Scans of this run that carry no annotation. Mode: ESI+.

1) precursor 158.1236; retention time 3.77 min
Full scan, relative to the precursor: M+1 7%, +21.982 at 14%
strong (>30%): 158.121
medium (5-30%): 56.050 56.967 58.068 70.068 71.075 71.955 72.079 84.082 102.061

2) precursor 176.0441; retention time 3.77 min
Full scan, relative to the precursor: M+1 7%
strong (>30%): 58.995 84.046 86.007 112.024
medium (5-30%): 72.048 86.993 105.002 118.092 130.037 158.124

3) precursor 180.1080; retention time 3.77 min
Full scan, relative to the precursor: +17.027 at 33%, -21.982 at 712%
strong (>30%): 56.968 121.092 134.100 180.106
medium (5-30%): 45.035 58.992 94.067 137.110 162.099 165.081

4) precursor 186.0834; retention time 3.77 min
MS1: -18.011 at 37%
strong (>30%): 84.997 103.007 111.009 113.006
medium (5-30%): 41.008 58.978 91.947 98.060 98.982 103.981

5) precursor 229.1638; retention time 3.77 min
strong (>30%): 44.050 70.067 86.099 116.071 138.961 183.096
medium (5-30%): 41.039 56.967 69.069 84.048

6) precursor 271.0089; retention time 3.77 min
strong (>30%): 56.967 100.994 128.991 152.074
medium (5-30%): 98.975 134.065 150.062 176.098 198.984 219.080

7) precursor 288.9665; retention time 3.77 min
strong (>30%): 98.975 100.994 112.055 128.988 152.079 198.982 201.939
medium (5-30%): 46.057 70.065 89.997

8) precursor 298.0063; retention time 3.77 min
strong (>30%): 98.976 136.064 256.976
medium (5-30%): 74.933 82.000 154.942 191.999 214.964 238.008 239.117

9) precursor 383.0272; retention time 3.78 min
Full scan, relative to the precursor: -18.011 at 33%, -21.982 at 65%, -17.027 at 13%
strong (>30%): 98.974 112.052 136.072 168.015 210.023 228.993 250.983 292.995 301.022 323.000

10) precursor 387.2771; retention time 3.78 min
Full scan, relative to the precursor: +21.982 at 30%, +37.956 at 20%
strong (>30%): 48.040 72.080 86.989 133.103 136.069 171.128 215.954 242.999 278.972 296.963

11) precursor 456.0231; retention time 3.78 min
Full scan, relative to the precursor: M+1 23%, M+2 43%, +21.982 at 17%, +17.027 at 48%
strong (>30%): 256.974
medium (5-30%): 61.928 62.039 72.078 79.996 107.884 355.004 365.995 371.013 456.020

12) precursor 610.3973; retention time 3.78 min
strong (>30%): 221.085 355.086
medium (5-30%): 65.075 73.051 136.182 138.898 141.185 145.989 184.083 281.070

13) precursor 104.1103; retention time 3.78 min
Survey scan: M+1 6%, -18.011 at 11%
strong (>30%): 45.036 58.066 60.082
medium (5-30%): 44.050 59.074 104.112
weak (<5%): 42.037 50.979 56.050 59.902

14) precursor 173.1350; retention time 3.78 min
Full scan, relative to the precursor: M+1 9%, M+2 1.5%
strong (>30%): 69.071 86.098
medium (5-30%): 41.040 42.035 44.052 59.061 73.066 127.126
weak (<5%): 45.034 55.053

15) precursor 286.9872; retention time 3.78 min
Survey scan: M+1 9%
strong (>30%): 154.935 196.952 198.966 214.960
medium (5-30%): 98.978 112.925 172.946 175.943 208.953 226.960

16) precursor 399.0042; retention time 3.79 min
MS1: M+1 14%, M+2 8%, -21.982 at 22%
strong (>30%): 226.960 244.974 256.972 266.961 316.994 338.976
medium (5-30%): 98.976 184.946 198.962 308.959

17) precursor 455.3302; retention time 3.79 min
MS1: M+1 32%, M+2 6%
strong (>30%): 134.050 173.064 191.071 226.956 256.985 294.293 317.004 322.288
medium (5-30%): 54.964 88.043

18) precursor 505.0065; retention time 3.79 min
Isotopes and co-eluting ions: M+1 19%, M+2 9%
strong (>30%): 354.941 384.972 444.978
medium (5-30%): 256.972 294.288 312.936 330.946 372.948 462.994
weak (<5%): 133.982

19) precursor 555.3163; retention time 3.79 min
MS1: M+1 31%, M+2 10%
strong (>30%): 155.014 239.241 313.289
medium (5-30%): 109.030 317.069 354.933 393.260 401.300 444.975 462.985

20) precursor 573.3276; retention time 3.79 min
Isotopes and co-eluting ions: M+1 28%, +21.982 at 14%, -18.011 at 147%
strong (>30%): 313.289
medium (5-30%): 155.012 173.031 239.245 261.050 317.079 335.088 393.255 401.311 453.000

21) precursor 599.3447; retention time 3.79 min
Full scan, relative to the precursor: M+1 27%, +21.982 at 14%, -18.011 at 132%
strong (>30%): 339.302
medium (5-30%): 155.022 261.050 265.272 276.305 313.284 317.072 340.297 419.269 427.328

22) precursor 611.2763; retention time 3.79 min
strong (>30%): 339.305 355.089 356.085
medium (5-30%): 50.067 71.059 83.936 89.890 95.872 123.131 221.096

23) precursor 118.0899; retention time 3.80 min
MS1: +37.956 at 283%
strong (>30%): 58.069 59.075
medium (5-30%): 42.036 43.031 55.059 72.082 73.057 91.060 108.923 118.088

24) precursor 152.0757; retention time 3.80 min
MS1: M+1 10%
strong (>30%): 106.067 107.076
medium (5-30%): 77.040 79.058 82.043 92.052 108.045 110.035 134.063 135.033

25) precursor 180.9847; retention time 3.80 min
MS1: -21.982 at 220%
strong (>30%): 98.978
medium (5-30%): 54.986
weak (<5%): 71.954

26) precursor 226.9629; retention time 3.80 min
strong (>30%): 98.979
weak (<5%): 54.987 56.966 70.069 71.955 84.998 103.011 113.003 114.096 154.939

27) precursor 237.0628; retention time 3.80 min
strong (>30%): 84.047 125.073 126.027
medium (5-30%): 56.050 57.074 79.110 80.049 83.020 85.016 108.047

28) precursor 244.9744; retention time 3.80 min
strong (>30%): 112.055 113.057 142.036
medium (5-30%): 70.068 85.014 102.037 102.971 116.074 154.939 198.965

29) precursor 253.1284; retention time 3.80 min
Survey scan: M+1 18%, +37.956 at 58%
strong (>30%): 60.045 120.084
medium (5-30%): 56.968 98.976 100.996 101.995 112.056 128.988 129.989 166.088

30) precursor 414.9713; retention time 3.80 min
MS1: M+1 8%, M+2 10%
strong (>30%): 98.975 256.976 324.996
medium (5-30%): 71.954 75.054 75.908 124.066 126.164 130.843 154.939

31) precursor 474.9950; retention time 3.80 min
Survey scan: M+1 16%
strong (>30%): 256.985 342.942 354.949 384.958 414.981
medium (5-30%): 60.939 214.956 270.914 282.918 360.950

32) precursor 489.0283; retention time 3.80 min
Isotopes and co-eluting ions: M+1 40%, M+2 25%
strong (>30%): 112.053 338.969 368.988 429.003
medium (5-30%): 67.978 93.132 244.102 356.977 386.993 402.080

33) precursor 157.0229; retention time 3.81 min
strong (>30%): 98.976
medium (5-30%): 54.990 71.954 74.935 112.930
weak (<5%): 56.967 84.069 87.033 111.080 116.991

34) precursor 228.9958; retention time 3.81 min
strong (>30%): 70.067 72.080 84.046 86.099 116.076 183.100
medium (5-30%): 54.987 56.969 138.958 146.923

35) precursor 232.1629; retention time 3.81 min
strong (>30%): 60.958 72.086 85.028 98.976 100.970 189.138
medium (5-30%): 44.051 70.065 84.047 126.967

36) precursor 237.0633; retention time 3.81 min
strong (>30%): 84.043 125.074
medium (5-30%): 44.048 56.053 59.017 80.052 82.019 108.047 126.028 137.034

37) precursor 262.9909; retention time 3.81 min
strong (>30%): 232.083
medium (5-30%): 70.066 101.010 103.053 105.001 115.029 116.079 118.934 120.089 125.073

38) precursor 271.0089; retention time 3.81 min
strong (>30%): 56.966 100.993 128.990 152.073 198.984
medium (5-30%): 98.975 134.063 149.075 176.098 219.082

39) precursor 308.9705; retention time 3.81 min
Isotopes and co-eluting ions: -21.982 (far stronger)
strong (>30%): 59.064 80.016 98.978 122.070 124.051 128.994 153.960 188.084 194.937 227.018

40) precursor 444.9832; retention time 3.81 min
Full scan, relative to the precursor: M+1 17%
strong (>30%): 312.934
medium (5-30%): 73.020 98.982 173.821 214.956 256.979 330.952 354.946 368.996 384.964

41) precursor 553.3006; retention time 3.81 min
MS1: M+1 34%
strong (>30%): 155.014 311.273
medium (5-30%): 47.946 81.073 95.089 237.228 317.074 384.958 399.278 402.996

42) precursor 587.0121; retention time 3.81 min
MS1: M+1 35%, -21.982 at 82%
strong (>30%): 466.955
medium (5-30%): 231.227 237.046 237.228 242.782 262.107 311.273 342.190 496.965 526.967

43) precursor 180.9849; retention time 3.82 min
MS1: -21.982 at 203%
strong (>30%): 98.978
medium (5-30%): 54.987
weak (<5%): 71.954

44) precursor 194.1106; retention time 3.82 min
strong (>30%): 98.978
medium (5-30%): 54.986
weak (<5%): 56.967 71.956 124.051 158.093

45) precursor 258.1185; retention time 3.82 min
strong (>30%): 98.976 126.071
weak (<5%): 54.986 99.981 109.045 112.925 147.962 154.046 155.035 156.973

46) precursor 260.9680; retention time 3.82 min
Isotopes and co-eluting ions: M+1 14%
strong (>30%): 98.975
medium (5-30%): 55.021 67.029 76.039 83.000 95.093 99.984 102.970 126.071 135.084

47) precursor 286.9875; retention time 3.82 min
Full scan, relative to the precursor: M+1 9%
strong (>30%): 154.937 196.952 198.965 214.956
medium (5-30%): 98.979 112.927 124.089 172.949 182.967 226.960

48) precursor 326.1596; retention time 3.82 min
strong (>30%): 194.108
weak (<5%): 43.019 57.063 58.064 59.046 154.930 196.952 198.959 213.019 214.956

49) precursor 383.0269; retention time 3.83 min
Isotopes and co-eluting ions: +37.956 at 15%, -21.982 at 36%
strong (>30%): 210.971 214.964 229.000 237.999 250.978 254.950 268.986 292.988 323.008
medium (5-30%): 156.083

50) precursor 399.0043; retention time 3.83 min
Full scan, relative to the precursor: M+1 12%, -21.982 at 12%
strong (>30%): 184.946 226.967 244.977 256.972 266.957 278.956 308.966 316.994 338.984
medium (5-30%): 284.971

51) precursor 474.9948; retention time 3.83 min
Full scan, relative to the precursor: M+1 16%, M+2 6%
strong (>30%): 256.979 270.923 342.952 354.949 384.955 414.967 432.977
medium (5-30%): 226.958 298.921 324.986

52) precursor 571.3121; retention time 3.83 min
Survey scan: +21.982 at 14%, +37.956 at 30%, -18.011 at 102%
strong (>30%): 311.273
medium (5-30%): 44.044 68.056 155.019 173.027 186.075 312.268 399.289 450.984 535.298

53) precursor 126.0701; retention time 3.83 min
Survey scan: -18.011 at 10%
strong (>30%): 40.017 41.008 42.984 44.969 54.038 81.027 82.030 85.001 109.045 113.006

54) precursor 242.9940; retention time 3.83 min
strong (>30%): 98.978
medium (5-30%): 70.067 74.944 83.064 99.984 100.976 102.973 112.009 121.027 128.072

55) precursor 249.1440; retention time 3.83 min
strong (>30%): 98.976 100.993
medium (5-30%): 45.041 48.027 56.969 60.058 77.059 84.081 120.080 143.002

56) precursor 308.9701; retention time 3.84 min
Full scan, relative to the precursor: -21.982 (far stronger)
strong (>30%): 42.035 59.060 85.047 98.979 99.118 100.996 109.060 122.075 183.003 236.942

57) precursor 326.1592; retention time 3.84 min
strong (>30%): 194.112
weak (<5%): 59.038 70.061 95.088 98.979 124.056 140.984 149.051 167.955 198.988

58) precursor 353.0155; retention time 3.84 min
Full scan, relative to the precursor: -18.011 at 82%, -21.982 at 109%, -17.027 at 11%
strong (>30%): 198.982 271.004 292.993
medium (5-30%): 59.061 135.007 194.110 217.001 220.966 232.121 289.009

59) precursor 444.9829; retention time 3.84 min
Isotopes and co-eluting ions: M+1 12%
strong (>30%): 312.939 384.958
medium (5-30%): 41.046 46.013 51.068 288.789 316.997 330.949 354.957 356.959

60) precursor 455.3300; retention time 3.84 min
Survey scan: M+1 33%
strong (>30%): 134.047 191.075 256.974 265.258 265.973 294.298 312.949 450.333
medium (5-30%): 83.091 91.025

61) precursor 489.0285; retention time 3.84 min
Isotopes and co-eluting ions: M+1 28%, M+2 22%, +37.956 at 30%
strong (>30%): 338.974 356.985 368.999 429.000
medium (5-30%): 42.933 72.081 99.913 296.959 387.007 398.989

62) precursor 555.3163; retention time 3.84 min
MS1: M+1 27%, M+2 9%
strong (>30%): 155.012 313.284
medium (5-30%): 45.035 239.245 317.087 338.974 377.656 401.317 404.985 435.014

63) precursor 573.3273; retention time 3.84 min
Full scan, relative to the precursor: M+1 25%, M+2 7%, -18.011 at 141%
strong (>30%): 313.282
medium (5-30%): 59.056 76.026 81.072 87.046 96.021 117.955 393.258 414.964 486.138

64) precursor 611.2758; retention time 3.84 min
strong (>30%): 221.086 313.274 355.087 356.080 416.053
medium (5-30%): 122.084 147.068 148.051 222.096 280.168

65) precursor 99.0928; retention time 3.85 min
strong (>30%): 54.988 56.966 71.955
medium (5-30%): 42.036 55.959 81.048 82.069 99.097
weak (<5%): 41.041 43.020

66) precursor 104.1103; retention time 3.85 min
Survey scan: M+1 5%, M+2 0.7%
strong (>30%): 44.051 45.036 58.065 60.081
medium (5-30%): 59.072 104.108
weak (<5%): 42.008 43.018 54.985 71.957

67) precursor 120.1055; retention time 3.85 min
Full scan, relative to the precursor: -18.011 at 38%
strong (>30%): 56.051 58.065 59.073 102.091
medium (5-30%): 40.967 43.020 52.008 55.013 60.046 65.004

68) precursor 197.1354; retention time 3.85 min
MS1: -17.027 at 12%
strong (>30%): 82.070 151.128
medium (5-30%): 56.967 70.068 72.937 84.083 122.087 123.092 125.005 197.133

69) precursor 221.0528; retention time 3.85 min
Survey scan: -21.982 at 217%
strong (>30%): 56.967 59.943 62.983 69.053 70.957 82.066 100.980 125.002 151.130 158.082

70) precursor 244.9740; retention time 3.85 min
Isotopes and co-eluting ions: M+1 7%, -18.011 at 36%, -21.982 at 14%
strong (>30%): 85.031 86.034 102.969 142.036 154.935
medium (5-30%): 112.055 112.924 113.055 114.042 116.071

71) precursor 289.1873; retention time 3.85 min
strong (>30%): 40.961 80.052 85.027 86.041 100.046 112.054 154.942 174.077 198.971 213.081

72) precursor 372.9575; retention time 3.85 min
strong (>30%): 184.950
medium (5-30%): 45.905 199.987 202.965 214.962 218.957 242.012 256.972 272.019 333.870

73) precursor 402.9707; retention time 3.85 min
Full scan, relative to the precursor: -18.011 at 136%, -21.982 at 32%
strong (>30%): 70.066 72.082 214.968 229.998 260.966 263.173 270.921 302.027 312.932 320.985

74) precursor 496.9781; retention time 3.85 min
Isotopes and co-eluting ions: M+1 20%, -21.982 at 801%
strong (>30%): 256.976 311.283 338.987 414.982 436.954
medium (5-30%): 151.972 232.917 264.010 266.177 271.847

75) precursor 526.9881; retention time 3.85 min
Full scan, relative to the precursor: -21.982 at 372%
strong (>30%): 256.970 281.235 394.946 406.956 444.970 466.965
medium (5-30%): 50.059 120.108 226.049 246.764

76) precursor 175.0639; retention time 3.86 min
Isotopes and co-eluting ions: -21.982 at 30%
strong (>30%): 70.069
medium (5-30%): 58.068 74.966 82.052 84.996 88.024 91.031 98.102 98.978 130.064

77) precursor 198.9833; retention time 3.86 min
strong (>30%): 98.979
medium (5-30%): 43.019 56.966 57.938 69.032 81.039 99.979 116.954 126.971 144.959

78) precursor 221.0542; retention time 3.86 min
strong (>30%): 52.071 59.032 62.067 62.983 100.986 102.969 109.099 110.066 130.071 132.047

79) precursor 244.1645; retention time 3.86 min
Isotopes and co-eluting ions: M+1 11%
strong (>30%): 85.029 112.052
medium (5-30%): 83.053
weak (<5%): 55.056 57.035 60.082 95.028 101.061 144.105 185.084

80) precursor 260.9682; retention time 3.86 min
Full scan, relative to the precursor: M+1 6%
strong (>30%): 98.975
medium (5-30%): 99.983 102.971 141.051 154.940 170.998
weak (<5%): 98.118 101.954 111.145 116.922

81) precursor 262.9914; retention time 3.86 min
strong (>30%): 54.903 56.981 98.981 101.009 102.973 104.993 115.029 119.023 196.944 199.105

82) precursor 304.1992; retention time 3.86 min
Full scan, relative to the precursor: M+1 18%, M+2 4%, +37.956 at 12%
strong (>30%): 74.062 86.099 191.110
medium (5-30%): 44.047 57.061 59.058 69.071 84.049 98.985 130.935

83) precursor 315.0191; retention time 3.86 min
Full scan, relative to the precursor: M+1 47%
strong (>30%): 86.098 98.978 138.959 152.076 183.005 196.932 232.927 256.972
medium (5-30%): 55.085 57.030

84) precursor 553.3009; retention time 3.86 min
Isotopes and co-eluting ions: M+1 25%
strong (>30%): 67.038 81.061 98.982 114.841 137.107 155.016 237.226 311.280 372.981 553.308

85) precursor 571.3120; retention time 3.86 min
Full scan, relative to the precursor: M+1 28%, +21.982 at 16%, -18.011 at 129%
strong (>30%): 155.014 311.276 378.951 450.996 469.008
medium (5-30%): 56.015 60.924 77.906 86.123 111.124

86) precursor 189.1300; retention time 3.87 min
strong (>30%): 86.097 98.976
medium (5-30%): 41.038 54.989 56.965 62.974 69.073 84.087 100.993 106.973

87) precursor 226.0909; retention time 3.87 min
strong (>30%): 102.970 110.073
medium (5-30%): 79.054 83.002 84.000 95.065 101.010 102.012 107.055 112.010

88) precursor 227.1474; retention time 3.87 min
strong (>30%): 84.082 84.997 103.008 154.937
medium (5-30%): 70.087 98.978 110.075 111.075 112.010 112.922

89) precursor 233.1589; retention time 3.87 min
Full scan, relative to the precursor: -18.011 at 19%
strong (>30%): 74.061
medium (5-30%): 56.052 83.003 84.054 85.027 86.099 98.979 101.065 127.029 146.145

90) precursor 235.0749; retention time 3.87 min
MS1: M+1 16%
strong (>30%): 43.022 52.978 57.033 65.044 74.066 83.002 98.975 101.013 139.021 200.110

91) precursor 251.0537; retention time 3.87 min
strong (>30%): 98.978
medium (5-30%): 56.053 56.967 59.054 61.009 102.059 131.004 191.031 196.973 223.981

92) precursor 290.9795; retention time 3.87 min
strong (>30%): 98.981 159.034 200.954 218.953
medium (5-30%): 59.937 128.990 130.978 135.961 143.004 158.919

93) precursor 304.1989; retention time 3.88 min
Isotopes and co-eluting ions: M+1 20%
strong (>30%): 74.058 86.099 191.110 256.976
medium (5-30%): 57.072 69.070 98.981 113.064 142.128 187.152

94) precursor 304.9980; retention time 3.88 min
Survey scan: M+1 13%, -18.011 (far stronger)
strong (>30%): 86.098 198.975 204.042 214.981 226.967
medium (5-30%): 46.065 56.967 67.977 70.102 74.062

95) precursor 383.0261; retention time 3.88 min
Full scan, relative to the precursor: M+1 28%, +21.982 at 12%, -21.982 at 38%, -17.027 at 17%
strong (>30%): 214.970 220.966 228.993 240.979 250.981 293.000 301.010 311.008 323.000
medium (5-30%): 85.067

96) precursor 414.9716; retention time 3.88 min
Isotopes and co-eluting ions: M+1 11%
strong (>30%): 256.974
medium (5-30%): 98.979 264.981 274.984 342.949 344.964 354.957
weak (<5%): 44.056 157.070 214.952

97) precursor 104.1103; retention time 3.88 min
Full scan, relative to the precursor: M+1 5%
strong (>30%): 45.037 58.069 60.083
medium (5-30%): 44.050 59.075 78.046 104.113
weak (<5%): 43.022 51.028 77.045

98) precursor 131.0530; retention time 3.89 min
strong (>30%): 77.039 103.057
medium (5-30%): 41.038 43.971 70.065 71.048 86.949 95.050 100.010 112.933

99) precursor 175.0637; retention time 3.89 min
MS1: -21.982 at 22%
strong (>30%): 70.068
medium (5-30%): 43.019 60.056 72.084 74.965 85.001 98.978 116.074 130.068 132.051

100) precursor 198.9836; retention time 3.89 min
strong (>30%): 98.979
medium (5-30%): 41.040 43.022 56.966 57.936 70.067 82.044 99.983 126.972 144.959

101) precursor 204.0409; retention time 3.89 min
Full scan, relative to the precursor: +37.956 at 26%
strong (>30%): 67.981 102.971 190.022
medium (5-30%): 56.967 69.034 72.958 82.000 144.972 158.029 186.037

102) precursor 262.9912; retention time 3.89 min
strong (>30%): 98.976 104.993 120.083
medium (5-30%): 56.970 78.989 101.016 103.010 116.076 118.063 121.058

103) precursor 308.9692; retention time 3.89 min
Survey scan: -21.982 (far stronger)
strong (>30%): 40.964 83.000 98.976 120.086 191.031 204.068 205.047 208.034
medium (5-30%): 67.981 84.000

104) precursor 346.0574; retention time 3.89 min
strong (>30%): 70.068 98.989 174.994 198.984 204.038 214.960 226.965 255.000 256.970 286.044

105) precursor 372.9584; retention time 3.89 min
strong (>30%): 184.952 199.983 208.038 214.960 240.944 256.976 272.014 290.973 350.817
medium (5-30%): 86.098

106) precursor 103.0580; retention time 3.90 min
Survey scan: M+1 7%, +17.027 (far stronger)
strong (>30%): 77.041
medium (5-30%): 51.026 53.041 103.057
weak (<5%): 43.959 50.017 58.979 63.027 65.005 75.026

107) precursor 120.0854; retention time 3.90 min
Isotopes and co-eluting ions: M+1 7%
strong (>30%): 77.041 91.056 103.057
medium (5-30%): 51.024 53.040 105.047 120.084
weak (<5%): 65.040 93.072 102.051

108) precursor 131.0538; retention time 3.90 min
strong (>30%): 77.040 91.056 103.057
medium (5-30%): 51.023 53.041 65.040 105.048 118.071 120.084
weak (<5%): 50.016

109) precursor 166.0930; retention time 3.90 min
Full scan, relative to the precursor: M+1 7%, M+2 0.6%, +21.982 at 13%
strong (>30%): 103.057 120.086
medium (5-30%): 77.041 79.056 91.057 93.073
weak (<5%): 107.053

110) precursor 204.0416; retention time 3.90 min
strong (>30%): 56.966 65.967 67.983 102.969 118.068 190.022
medium (5-30%): 81.998 143.073 144.085 186.025

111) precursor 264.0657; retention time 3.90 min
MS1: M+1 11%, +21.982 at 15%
strong (>30%): 67.983 98.979 147.015 176.044 186.029 204.038
medium (5-30%): 56.966 158.031 160.050 190.022

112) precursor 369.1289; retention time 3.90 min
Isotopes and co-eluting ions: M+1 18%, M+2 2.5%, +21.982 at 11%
strong (>30%): 204.042
medium (5-30%): 67.983 120.084 147.017 176.044 186.031
weak (<5%): 56.966 160.048 222.052 369.126

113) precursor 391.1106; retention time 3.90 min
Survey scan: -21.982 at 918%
strong (>30%): 204.042 391.109
medium (5-30%): 120.084 149.031 166.092 176.046 186.031 244.041 300.047 369.134

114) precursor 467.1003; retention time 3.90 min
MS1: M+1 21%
strong (>30%): 467.098
medium (5-30%): 302.015 320.027 376.043 391.112
weak (<5%): 188.080 243.052 362.030 375.038 409.145

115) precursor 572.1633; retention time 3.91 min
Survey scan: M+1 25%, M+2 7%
strong (>30%): 572.163
weak (<5%): 315.006 425.091 467.098 480.087 481.100

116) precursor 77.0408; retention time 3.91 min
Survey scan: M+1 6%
strong (>30%): 50.016 51.025
medium (5-30%): 46.009 52.023 56.011 57.478 57.618 58.444 59.994 77.040

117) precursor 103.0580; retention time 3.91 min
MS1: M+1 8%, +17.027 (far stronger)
strong (>30%): 51.024 77.040
medium (5-30%): 53.039 103.057
weak (<5%): 50.016 75.022 95.048

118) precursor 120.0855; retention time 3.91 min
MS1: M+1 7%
strong (>30%): 77.041 91.056 103.057
medium (5-30%): 51.024 53.040 120.084
weak (<5%): 65.040 93.072 102.049 105.047

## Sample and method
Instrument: ABI Sciex 6600 TripleTOF
Preparation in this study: Cells extracted with acetonitrile:methanol:water 2:2:1 with labeled internal standards, homogenized, sonicated, dried, reconstituted in 50% acetonitrile; HILIC (BEH Amide) UPLC with TripleTOF 6600 IDA, positive mode.
Run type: pooled QC
This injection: chromatography: Reversed phase; ACQUITY UPLC BEH Amide (100 x 2.1mm,1.7um); sample source: MCF-7 cell; material: Breast cancer cells
Data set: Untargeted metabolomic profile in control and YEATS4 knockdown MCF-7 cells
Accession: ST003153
